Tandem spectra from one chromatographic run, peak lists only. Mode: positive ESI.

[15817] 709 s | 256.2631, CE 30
peakList = [(256.264, 100.0), (148.493, 30.1), (52.428, 27.2), (89.993, 27.1), (96.562, 25.2), (62.600, 24.2), (87.400, 23.4)]

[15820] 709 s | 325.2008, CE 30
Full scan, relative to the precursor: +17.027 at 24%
peakList = [(216.934, 100.0), (67.892, 86.8), (88.931, 82.7), (151.811, 81.2), (58.047, 80.0), (213.849, 76.8), (62.049, 72.7), (240.023, 72.6), (109.858, 72.3), (183.006, 70.0), (220.748, 69.4), (57.048, 69.3), (163.804, 66.7), (80.922, 66.7), (76.965, 66.5), (207.838, 66.3), (205.239, 65.1), (77.021, 64.3)]

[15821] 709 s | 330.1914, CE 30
peakList = [(103.151, 100.0), (89.360, 93.7), (55.728, 92.5), (72.452, 81.3), (50.457, 77.3)]

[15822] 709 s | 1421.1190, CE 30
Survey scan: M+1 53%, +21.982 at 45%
peakList = [(184.073, 100.0), (1056.896, 67.3), (1407.586, 55.6), (392.969, 51.0), (584.180, 50.4), (680.315, 47.6), (491.766, 46.1), (322.213, 46.0), (204.077, 43.6)]

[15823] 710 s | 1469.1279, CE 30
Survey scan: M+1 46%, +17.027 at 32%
peakList = [(184.073, 100.0), (259.898, 7.7), (1216.789, 7.1), (1170.662, 7.1)]

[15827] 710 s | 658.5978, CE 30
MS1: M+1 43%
peakList = [(133.086, 100.0), (89.060, 57.9), (113.060, 40.2), (157.951, 31.3), (101.098, 30.6), (434.024, 30.3), (83.932, 26.0)]

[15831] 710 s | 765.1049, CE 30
peakList = [(184.073, 100.0), (146.982, 24.3), (592.528, 16.1), (86.096, 10.1), (511.388, 8.4), (570.540, 6.4), (716.518, 5.9), (593.533, 5.4), (185.077, 5.2), (717.520, 4.6), (464.317, 4.3), (753.609, 3.9), (624.491, 3.4), (272.940, 3.1), (164.797, 2.9), (622.510, 2.8), (437.484, 2.7), (265.823, 2.7)]

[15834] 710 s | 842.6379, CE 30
peakList = [(184.072, 100.0), (672.904, 16.1), (208.178, 15.5), (457.206, 14.8), (98.883, 13.3), (638.062, 13.0)]

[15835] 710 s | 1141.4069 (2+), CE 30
peakList = [(184.073, 100.0), (775.593, 28.3), (511.387, 14.6), (716.528, 13.3), (776.602, 13.0), (592.531, 12.2), (753.611, 11.0), (570.546, 8.2), (464.314, 7.1), (1793.912, 5.7), (754.628, 5.6), (593.528, 5.5), (1379.722, 5.3), (643.480, 4.6)]

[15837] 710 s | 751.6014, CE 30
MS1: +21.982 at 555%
peakList = [(184.073, 100.0), (86.096, 2.8)]

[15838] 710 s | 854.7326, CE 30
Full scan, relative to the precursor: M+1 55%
peakList = [(184.073, 100.0), (236.103, 14.9), (511.422, 12.5), (298.489, 12.3), (109.613, 11.4)]

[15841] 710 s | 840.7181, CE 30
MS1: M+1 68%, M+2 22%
peakList = [(184.074, 100.0), (108.300, 19.1), (106.607, 19.0), (96.197, 18.2), (97.587, 17.4), (94.557, 15.8)]

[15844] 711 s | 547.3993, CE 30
peakList = [(305.137, 100.0), (253.698, 49.9), (211.519, 47.5), (58.420, 45.8), (147.024, 44.1)]

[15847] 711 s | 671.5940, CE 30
peakList = [(626.901, 100.0), (355.515, 94.3), (475.517, 90.1), (126.563, 83.3)]

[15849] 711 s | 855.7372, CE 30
peakList = [(184.073, 100.0), (673.518, 47.1), (146.983, 37.6), (524.845, 17.7)]

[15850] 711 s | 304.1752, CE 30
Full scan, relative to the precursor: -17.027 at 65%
peakList = [(108.057, 100.0), (71.257, 87.7), (169.117, 80.9), (93.134, 80.2), (116.637, 78.1)]

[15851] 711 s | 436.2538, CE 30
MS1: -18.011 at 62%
peakList = [(185.979, 100.0), (149.022, 95.2), (433.088, 79.3), (80.787, 79.2), (55.135, 74.9)]

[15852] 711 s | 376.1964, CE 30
peakList = [(69.705, 100.0), (315.656, 85.5), (76.935, 84.1), (85.611, 82.7), (143.125, 80.5), (159.562, 80.2), (117.710, 79.2), (95.217, 77.4)]

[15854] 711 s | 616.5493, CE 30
peakList = [(356.138, 100.0), (341.180, 80.8), (372.293, 76.6), (302.240, 74.5), (313.021, 74.3)]

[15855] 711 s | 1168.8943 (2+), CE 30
peakList = [(184.073, 100.0), (775.598, 25.3), (776.607, 13.5), (1871.889, 10.4), (511.387, 10.1), (592.530, 9.8), (243.430, 9.2), (1701.992, 9.0), (282.273, 9.0)]

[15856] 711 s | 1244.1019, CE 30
peakList = [(965.027, 100.0), (202.097, 84.9), (144.552, 80.4)]

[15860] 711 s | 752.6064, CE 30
peakList = [(184.073, 100.0), (86.096, 2.7)]

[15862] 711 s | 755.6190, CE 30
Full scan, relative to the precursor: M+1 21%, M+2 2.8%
peakList = [(184.073, 100.0), (185.077, 33.6), (186.078, 24.4), (86.096, 3.0), (187.081, 2.9), (615.524, 2.1)]

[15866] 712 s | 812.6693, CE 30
peakList = [(184.073, 100.0), (185.076, 23.5), (186.078, 7.5), (86.096, 4.0)]

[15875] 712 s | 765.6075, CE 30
peakList = [(184.073, 100.0), (146.981, 24.4), (625.518, 16.4), (86.096, 12.3), (185.077, 9.8), (339.291, 8.9), (592.529, 8.4), (511.391, 8.4), (570.544, 7.5), (593.529, 7.4), (571.563, 6.0), (754.615, 5.8), (512.395, 5.7), (202.786, 5.2), (345.862, 4.8)]

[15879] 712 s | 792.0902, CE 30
peakList = [(184.074, 100.0), (162.955, 61.2), (86.096, 31.9), (732.493, 27.3), (146.982, 19.7), (733.500, 16.0), (647.500, 10.5), (592.540, 10.1), (255.954, 8.6), (334.745, 8.3), (175.792, 7.9), (719.344, 7.9), (729.979, 7.7), (140.921, 7.5)]

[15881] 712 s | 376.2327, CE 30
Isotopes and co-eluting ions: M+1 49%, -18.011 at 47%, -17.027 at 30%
peakList = [(141.708, 100.0), (52.255, 96.5), (51.410, 85.8), (78.195, 79.3), (63.907, 79.2), (111.570, 77.1), (97.065, 75.3)]

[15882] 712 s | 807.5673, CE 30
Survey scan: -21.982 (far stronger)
peakList = [(184.073, 100.0), (86.096, 3.5)]

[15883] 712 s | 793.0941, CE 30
peakList = [(184.073, 100.0), (146.982, 22.7), (162.955, 18.4), (86.096, 15.0), (733.495, 8.7), (88.907, 8.2)]

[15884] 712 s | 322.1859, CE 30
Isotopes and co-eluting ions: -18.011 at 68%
peakList = [(72.247, 100.0), (266.903, 91.2), (178.409, 90.7), (80.611, 87.2)]

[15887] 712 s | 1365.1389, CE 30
peakList = [(184.073, 100.0), (1300.414, 71.8), (235.764, 60.3), (255.764, 54.1)]

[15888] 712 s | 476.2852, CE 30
peakList = [(414.479, 100.0), (181.880, 78.3), (76.205, 74.4), (215.124, 70.1)]

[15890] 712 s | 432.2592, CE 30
peakList = [(88.112, 100.0), (133.908, 64.2), (169.832, 57.2), (110.985, 55.5), (57.914, 54.4), (59.901, 54.2)]

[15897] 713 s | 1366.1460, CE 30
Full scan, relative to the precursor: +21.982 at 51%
peakList = [(184.073, 100.0), (455.664, 31.6), (238.396, 29.4), (304.816, 26.4)]

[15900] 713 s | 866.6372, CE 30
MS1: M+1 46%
peakList = [(184.073, 100.0), (184.052, 5.4), (808.600, 5.3), (126.083, 3.5), (174.204, 3.3), (675.926, 3.3), (110.874, 3.1), (306.864, 3.1)]

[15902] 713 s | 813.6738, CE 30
peakList = [(184.073, 100.0), (185.077, 26.8), (186.078, 18.7), (86.096, 4.4), (755.627, 3.2)]

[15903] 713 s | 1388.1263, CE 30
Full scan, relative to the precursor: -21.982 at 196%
peakList = [(159.314, 100.0), (156.359, 89.6), (275.968, 87.5), (747.055, 86.6)]

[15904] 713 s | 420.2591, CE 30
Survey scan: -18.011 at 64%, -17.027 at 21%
peakList = [(103.995, 100.0), (95.088, 98.1), (123.983, 95.0), (97.065, 89.4), (244.031, 87.3)]

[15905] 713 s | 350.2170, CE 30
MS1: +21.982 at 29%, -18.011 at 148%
peakList = [(208.227, 100.0), (89.943, 95.9), (232.367, 92.9), (50.947, 80.1), (188.622, 78.7)]

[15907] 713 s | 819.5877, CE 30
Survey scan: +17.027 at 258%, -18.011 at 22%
peakList = [(184.072, 100.0), (603.537, 83.9), (146.982, 39.6), (636.504, 25.0), (166.971, 20.5), (150.039, 19.7), (495.020, 19.1)]

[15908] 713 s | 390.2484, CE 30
peakList = [(149.023, 100.0), (100.361, 15.2), (123.420, 14.9), (59.457, 14.1), (69.447, 13.9), (64.333, 13.0), (117.668, 11.3), (88.112, 11.2), (94.418, 11.1)]

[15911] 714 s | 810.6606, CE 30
peakList = [(184.073, 100.0), (185.076, 4.5), (86.096, 3.2)]

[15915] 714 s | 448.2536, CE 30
peakList = [(88.112, 100.0), (75.027, 62.5), (99.961, 61.3), (106.969, 57.7)]

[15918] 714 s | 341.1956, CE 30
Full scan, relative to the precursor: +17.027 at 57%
peakList = [(247.609, 100.0), (148.180, 98.6), (107.552, 97.3), (97.551, 90.0), (50.534, 88.4), (172.119, 87.3), (231.271, 80.4), (54.532, 77.7)]

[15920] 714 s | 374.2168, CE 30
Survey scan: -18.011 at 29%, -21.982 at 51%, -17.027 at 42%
peakList = [(59.127, 100.0), (155.334, 96.6), (64.090, 96.2)]

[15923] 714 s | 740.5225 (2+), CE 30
peakList = [(599.503, 100.0), (585.775, 26.5), (309.255, 26.1), (836.614, 24.7), (329.076, 24.3), (309.058, 24.1), (197.127, 23.8)]

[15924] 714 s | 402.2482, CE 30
peakList = [(88.112, 100.0), (283.917, 59.6), (127.096, 56.6), (81.972, 49.9)]

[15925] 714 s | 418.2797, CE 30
peakList = [(285.346, 100.0), (313.142, 94.2), (205.403, 90.8), (63.994, 82.9)]

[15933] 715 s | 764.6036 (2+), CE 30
peakList = [(184.073, 100.0), (775.591, 16.0), (716.520, 13.4), (592.532, 11.9), (511.392, 10.7), (570.545, 7.4), (776.594, 6.0), (185.076, 5.3), (565.519, 4.2)]

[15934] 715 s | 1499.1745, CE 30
peakList = [(184.073, 100.0), (753.613, 7.5), (746.567, 6.5)]

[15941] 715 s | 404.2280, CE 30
peakList = [(88.111, 100.0), (145.601, 96.4), (67.191, 96.3), (398.954, 94.9), (59.126, 91.8), (59.068, 90.6), (89.425, 87.5)]

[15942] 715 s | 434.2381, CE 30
peakList = [(76.718, 100.0), (365.439, 95.7), (109.154, 93.3), (65.055, 90.2), (60.308, 87.7)]

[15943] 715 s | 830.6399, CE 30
peakList = [(647.501, 100.0), (184.073, 51.0), (146.981, 50.4), (771.492, 32.1), (648.506, 15.2), (625.523, 10.9), (575.506, 10.5), (341.306, 6.4), (359.420, 3.4), (145.850, 2.7), (647.400, 2.2)]

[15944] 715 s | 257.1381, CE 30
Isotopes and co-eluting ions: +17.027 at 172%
peakList = [(102.890, 100.0)]

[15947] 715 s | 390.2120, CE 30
peakList = [(149.023, 100.0), (113.403, 13.6), (65.399, 12.7), (72.964, 12.3), (280.830, 11.4), (127.662, 11.1), (327.486, 11.1), (51.624, 10.7)]

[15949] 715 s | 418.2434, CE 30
peakList = [(65.008, 100.0), (171.814, 85.0), (84.078, 83.7), (225.767, 72.3)]

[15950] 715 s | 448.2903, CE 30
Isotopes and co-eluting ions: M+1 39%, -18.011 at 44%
peakList = [(88.112, 100.0), (57.026, 47.3), (245.622, 42.9), (156.983, 42.8), (54.313, 36.2)]

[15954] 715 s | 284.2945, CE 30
peakList = [(284.295, 100.0), (178.795, 34.8), (62.089, 30.7)]

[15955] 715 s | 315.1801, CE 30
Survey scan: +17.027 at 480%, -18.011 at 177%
peakList = [(71.765, 100.0), (56.193, 92.2), (92.705, 90.2), (166.863, 81.7), (91.870, 79.2), (206.424, 78.7), (63.369, 77.8), (81.048, 75.5), (72.354, 72.2)]

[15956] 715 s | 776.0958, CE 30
peakList = [(146.982, 100.0), (592.529, 49.4), (570.547, 26.3), (716.521, 22.8), (86.096, 21.0), (184.073, 17.4), (593.533, 15.9), (717.524, 10.9), (571.552, 7.1), (185.076, 5.1), (186.077, 4.9), (474.296, 3.6), (95.085, 2.4)]

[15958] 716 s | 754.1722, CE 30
peakList = [(184.073, 100.0), (185.077, 4.8), (86.096, 2.4)]

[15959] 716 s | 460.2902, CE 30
peakList = [(159.066, 100.0), (172.476, 62.6), (80.166, 60.3), (383.313, 59.7), (90.231, 56.7), (291.748, 55.7)]

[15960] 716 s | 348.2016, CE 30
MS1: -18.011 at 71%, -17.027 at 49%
peakList = [(169.085, 100.0), (55.770, 73.8), (58.157, 65.7), (95.974, 61.2), (83.174, 57.8)]

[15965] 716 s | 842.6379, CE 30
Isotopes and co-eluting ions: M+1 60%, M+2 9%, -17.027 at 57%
peakList = [(184.073, 100.0), (784.593, 9.3), (133.782, 4.0), (159.436, 3.4), (334.488, 3.4)]

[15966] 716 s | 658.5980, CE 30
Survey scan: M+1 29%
peakList = [(89.060, 100.0), (133.085, 83.6), (301.200, 40.5), (212.133, 34.9)]

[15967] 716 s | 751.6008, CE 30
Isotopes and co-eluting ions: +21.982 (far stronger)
peakList = [(184.073, 100.0), (86.096, 2.3)]

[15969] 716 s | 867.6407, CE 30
peakList = [(184.073, 100.0), (185.078, 9.1), (811.603, 6.7), (184.052, 5.0), (300.016, 4.5), (464.310, 3.0), (431.163, 2.8), (283.206, 2.3)]

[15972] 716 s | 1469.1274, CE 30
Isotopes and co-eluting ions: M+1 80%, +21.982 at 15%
peakList = [(184.073, 100.0), (753.612, 7.9), (205.022, 2.5), (161.368, 2.5)]

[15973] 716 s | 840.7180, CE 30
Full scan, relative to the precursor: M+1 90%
peakList = [(184.074, 100.0), (350.887, 32.8), (141.443, 32.3), (140.806, 31.7), (114.897, 30.4)]

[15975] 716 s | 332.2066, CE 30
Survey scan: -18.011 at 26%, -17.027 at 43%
peakList = [(80.743, 100.0), (51.363, 85.5), (122.892, 80.0), (78.805, 76.9)]

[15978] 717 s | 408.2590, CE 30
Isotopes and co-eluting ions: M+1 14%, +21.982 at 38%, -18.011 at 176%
peakList = [(251.689, 100.0), (83.685, 94.4)]

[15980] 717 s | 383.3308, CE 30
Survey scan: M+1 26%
peakList = [(383.329, 100.0), (300.767, 29.0), (96.551, 27.9), (81.587, 26.1)]

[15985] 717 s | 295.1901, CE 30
peakList = [(53.311, 100.0), (192.734, 99.5), (103.755, 91.3), (202.712, 90.9), (249.148, 89.9), (123.081, 89.2), (228.538, 86.1)]

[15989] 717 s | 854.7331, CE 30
peakList = [(184.074, 100.0), (403.211, 31.5), (611.667, 30.1), (450.144, 30.0), (464.310, 29.7), (550.040, 29.7), (96.876, 25.3)]

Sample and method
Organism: Caenorhabditis elegans
Acquired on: Thermo Orbitrap ID-X Tribrid
Sample: genotype: osm-8(dr170) ptr-23(dr180) double mutant; medium: NGM plates with OP50, 51 mM NaCl; time: day 1 adult; method: positive mode lipidomics, C18; material: whole worms (day 1 adults); sample source: C.Elegans tissue
Data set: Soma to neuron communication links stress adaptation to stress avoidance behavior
